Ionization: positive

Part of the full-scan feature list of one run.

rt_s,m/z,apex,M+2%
669,100.956,2.8e1,-
670,112.513,2.8e1,-
670,124.964,2.6e1,-
671,119.958,2.5e1,-
672,113.963,3.1e1,-
672,141.982,3.7e1,-
672,108.514,3.1e1,-
672,200.198,2.9e1,-
673,106.906,2.3e1,-
673,245.879,4.4e1,-
673,313.903,2.3e1,-
674,137.963,4.4e1,-
674,456.664,4.1e1,-
674,174.956,3.0e1,-
674,111.518,8.5e1,-
674,521.336,7.4e1,-
674,177.052,6.5e1,-
674,112.515,4.3e1,-
674,391.270,3.5e1,-
674,113.011,3.3e1,-
674,178.988,3.3e1,-
675,186.978,6.7e1,-
675,141.954,2.9e1,-
675,156.990,2.5e1,-
675,142.990,4.1e1,-
675,100.958,3.5e1,-
677,297.079,2.8e1,-
677,144.986,2.3e1,-
677,200.201,2.3e1,-
678,101.506,9.7e1,-
678,391.277,3.1e1,-
679,398.378,3.6e1,-
679,102.127,2.4e1,-
679,108.905,2.5e1,-
680,140.993,9.6e1,-
680,141.979,3.8e1,-
680,479.286,3.8e1,-
681,479.293,3.4e1,-
681,149.931,9.5e1,-
681,178.991,3.2e1,-
681,223.985,2.7e1,-
682,140.951,5.7e1,-
682,249.179,2.7e1,-
683,114.957,3.6e1,-
683,102.506,2.9e1,-
683,187.925,2.5e1,-
683,141.957,2.5e1,-
684,139.986,7.7e1,-
684,125.965,3.7e1,-
684,284.908,2.5e1,-
685,521.338,5.1e1,-
685,147.930,9.9e1,-
685,144.979,3.4e1,-
685,284.904,3.2e1,-
686,113.014,4.8e1,-
686,398.385,4.3e1,-
686,176.953,2.6e1,-
687,245.875,5.3e1,-
688,100.955,3.0e1,-
688,223.981,2.4e1,-
689,187.922,2.3e1,-
689,149.024,4.6e1,-
689,158.959,2.4e1,-
690,142.987,4.7e1,-
690,113.964,2.4e1,-
691,124.960,2.4e1,-
693,135.927,2.4e1,-
693,140.951,6.2e1,-
695,141.982,4.3e1,-
695,391.276,2.3e1,-
695,223.984,3.5e1,-
695,106.906,2.6e1,-
696,398.383,4.1e1,-
696,102.126,2.6e1,-
697,187.920,2.7e1,-
697,137.965,3.8e1,-
697,133.929,2.9e1,-
698,141.956,3.4e1,-
698,284.906,2.8e1,-
699,154.967,5.0e1,-
700,178.988,3.1e1,-
700,141.986,2.8e1,-
700,100.957,3.0e1,-
701,140.950,5.6e1,-
701,137.962,3.6e1,-
701,156.986,2.8e1,-
702,154.965,5.5e1,-
702,141.979,4.2e1,-
703,235.164,2.4e1,-
704,142.987,5.1e1,-
704,187.921,2.6e1,-
704,176.952,2.3e1,-
705,135.926,2.5e1,-
706,140.993,8.2e1,-
706,140.955,6.4e1,-
706,484.383,2.5e1,-
707,142.986,4.1e1,-
708,141.984,3.5e1,-
710,455.284,2.5e1,-
711,454.286,9.0e1,-
711,137.964,3.6e1,-
711,133.932,3.1e1,-
712,108.906,2.7e1,-
712,528.395,2.3e1,-
712,149.021,5.1e1,-
712,284.906,3.5e1,-
712,135.927,2.5e1,-
713,101.008,9.2e1,-
713,277.176,5.7e1,-
714,177.052,7.0e1,-
714,125.964,2.8e1,-
714,119.959,2.3e1,-
714,156.990,3.3e1,-
715,114.956,4.1e1,-
715,133.974,3.7e1,-
716,141.985,3.5e1,-
716,184.924,2.3e1,-
716,102.126,2.3e1,-
716,154.965,5.4e1,-
716,401.280,2.3e1,-
717,113.014,3.4e1,-
717,139.987,7.8e1,-
717,297.082,2.5e1,-
717,528.399,2.4e1,-
718,124.960,2.5e1,-
718,186.979,6.9e1,-
718,497.332,5.4e1,-
719,112.514,4.5e1,-
719,223.987,4.0e1,-
719,141.981,3.8e1,-
720,398.377,4.5e1,-
720,284.911,3.3e1,-
720,135.927,2.6e1,-
721,142.987,4.4e1,-
721,116.955,2.3e1,-
722,133.972,3.8e1,-
722,141.984,4.1e1,-
722,106.906,2.6e1,-
723,839.490,2.8e1,-
723,124.963,2.4e1,-
724,140.954,5.2e1,-
725,156.989,2.4e1,-
726,284.905,4.5e1,-
726,241.883,3.0e1,-
726,125.965,2.8e1,-
726,484.378,2.6e1,-
727,454.287,7.0e1,-
728,114.959,2.7e1,-
728,176.958,2.3e1,-
729,113.015,3.6e1,-
730,119.958,2.5e1,-
730,277.175,5.6e1,-
732,398.377,3.8e1,-
732,522.346,3.6e1,-
733,113.964,2.6e1,-
734,223.985,3.2e1,-
734,133.933,2.6e1,-
735,133.975,5.0e1,-
735,140.993,9.5e1,-
735,133.971,2.9e1,-
735,455.293,2.6e1,-
736,497.340,4.9e1,-
736,108.906,3.2e1,-
737,113.523,2.7e1,-
737,244.883,2.5e1,-
737,522.351,4.3e1,-
737,142.990,4.1e1,-
738,732.557,2.6e1,-
738,103.960,2.3e1,-
739,297.079,2.8e1,-
740,839.494,2.3e1,-
740,448.244,3.3e1,-
740,219.989,2.8e1,-
741,102.128,3.1e1,-
741,301.143,2.4e1,-
742,505.162,5.6e1,-
743,429.232,6.0e1,-
743,137.964,3.6e1,-
744,336.259,6.1e1,-
744,381.083,3.6e1,-
744,140.952,5.3e1,-
744,391.277,3.0e1,-
745,638.269,2.7e1,-
745,125.965,2.6e1,-
745,178.990,2.6e1,-
745,285.164,5.6e1,-
745,205.084,4.5e1,-
745,142.989,4.2e1,-
745,124.961,3.2e1,-
746,242.955,5.8e1,-
746,284.905,3.0e1,-
746,244.947,2.8e1,-
746,102.090,2.5e1,-
746,135.971,2.4e1,-
746,108.905,2.3e1,-
747,278.043,3.2e1,-
748,469.223,2.3e1,-
748,278.049,2.7e1,-
748,430.235,2.4e1,-
749,183.959,2.5e1,-
